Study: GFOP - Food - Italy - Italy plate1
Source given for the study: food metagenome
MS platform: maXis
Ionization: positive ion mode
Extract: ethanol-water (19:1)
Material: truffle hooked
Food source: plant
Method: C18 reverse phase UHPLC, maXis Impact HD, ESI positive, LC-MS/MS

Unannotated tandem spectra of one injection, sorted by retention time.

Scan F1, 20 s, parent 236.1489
146.059 100
174.054 42
148.039 27
173.071 21
147.061 10
118.065 6
191.081 5
219.076 5
110.059 4
201.065 4
156.047 4
175.058 4
92.047 3
164.070 3

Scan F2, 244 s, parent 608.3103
303.086 100
138.023 20
303.235 18
143.105 16
149.134 12
177.054 10
304.238 9
155.104 9
304.088 9
161.131 9
217.157 8
285.224 8
153.018 8
85.030 8

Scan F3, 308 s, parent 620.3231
540.006 100
477.989 40
558.016 33
475.994 24
393.970 22
455.986 17
413.977 16
415.973 15
541.010 11
331.953 10
351.957 7
289.943 6
457.981 5
353.953 5

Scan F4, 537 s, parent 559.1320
559.131 100
223.062 8
225.044 8
357.070 5
358.070 5
300.063 4
356.073 4
301.059 4
287.003 4
299.064 3
226.042 3
286.002 3

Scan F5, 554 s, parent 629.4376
629.440 100
335.218 5

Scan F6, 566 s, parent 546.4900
546.488 100
528.481 21
529.485 9
543.426 5

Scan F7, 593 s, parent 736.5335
736.535 100
184.072 2
598.495 2
306.278 2

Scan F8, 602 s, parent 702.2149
355.069 100
299.060 58
359.027 54
223.064 48
285.008 45
356.071 29
371.100 27
429.089 27
357.066 25
300.063 22
360.032 16
286.011 14
281.050 14
297.082 13

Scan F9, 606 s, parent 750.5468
750.550 100
577.519 2
575.495 1
576.504 1
284.818 1

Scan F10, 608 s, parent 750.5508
750.550 100
496.326 1

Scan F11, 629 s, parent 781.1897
781.188 100
184.073 27
355.069 13
356.067 13
357.066 13
223.061 8
359.033 8
597.484 7
361.028 7
300.063 7
301.060 6
287.007 6
362.030 5
299.059 5

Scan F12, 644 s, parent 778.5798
778.581 100
775.653 2
184.070 1

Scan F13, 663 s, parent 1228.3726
1228.367 100
309.279 60
310.282 14
1226.396 5
265.251 4
1225.887 4
1225.386 3
525.375 2

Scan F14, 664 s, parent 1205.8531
1205.856 100
309.278 90
310.281 22
265.250 6
311.283 5
1203.375 4
1203.890 3
569.410 3

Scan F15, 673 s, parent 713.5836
317.207 100
713.583 69
318.209 10
549.417 8

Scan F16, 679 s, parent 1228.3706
1228.369 100
309.280 47
310.281 10
1225.892 7
265.250 5
1225.436 4
525.371 3
657.470 3
1226.408 3

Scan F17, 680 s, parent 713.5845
317.208 100
713.585 73
318.210 20
319.218 4

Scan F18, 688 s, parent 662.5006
136.061 100
662.500 39
311.287 8
137.064 6

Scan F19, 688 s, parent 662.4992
136.061 100
662.501 36
311.291 7
137.061 6

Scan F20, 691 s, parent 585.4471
585.450 100
582.585 9
311.292 9
298.312 7
558.015 5
529.387 4
312.297 4

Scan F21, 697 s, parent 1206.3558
1206.357 100
309.279 37
310.283 8
1203.887 3
1204.383 3
265.249 2
1203.377 2
569.403 2
525.382 2
311.293 2

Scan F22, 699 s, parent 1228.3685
1228.369 100
309.279 31
310.282 6
1225.384 3
1225.902 2
1226.383 2
265.250 2
789.538 2

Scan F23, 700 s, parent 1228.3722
1228.373 100
309.279 39
310.282 9
1226.389 3
265.251 3
525.372 2
1225.387 2
247.242 2
613.431 2
1225.921 2
311.287 2
481.347 1

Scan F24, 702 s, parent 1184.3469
1184.345 100
309.279 34
310.280 9
1180.338 8
1180.833 7
1181.827 3
265.251 3
1182.360 3

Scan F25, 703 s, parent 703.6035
703.600 100
701.529 21
447.359 9
293.206 7
615.501 5

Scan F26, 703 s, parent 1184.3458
1184.340 100
309.276 37
310.284 11
1180.846 10
1181.880 5
1181.357 5
1182.368 4
265.254 4
1180.342 4
283.254 4
247.242 3

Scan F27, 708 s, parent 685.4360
685.436 100

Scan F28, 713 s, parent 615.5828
615.581 100
613.545 2

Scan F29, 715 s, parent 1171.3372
1171.336 100
309.278 23
283.265 4
1169.802 3
310.284 3
1169.373 3

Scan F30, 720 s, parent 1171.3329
1171.334 100
309.279 18
283.263 10
310.282 8
265.250 4
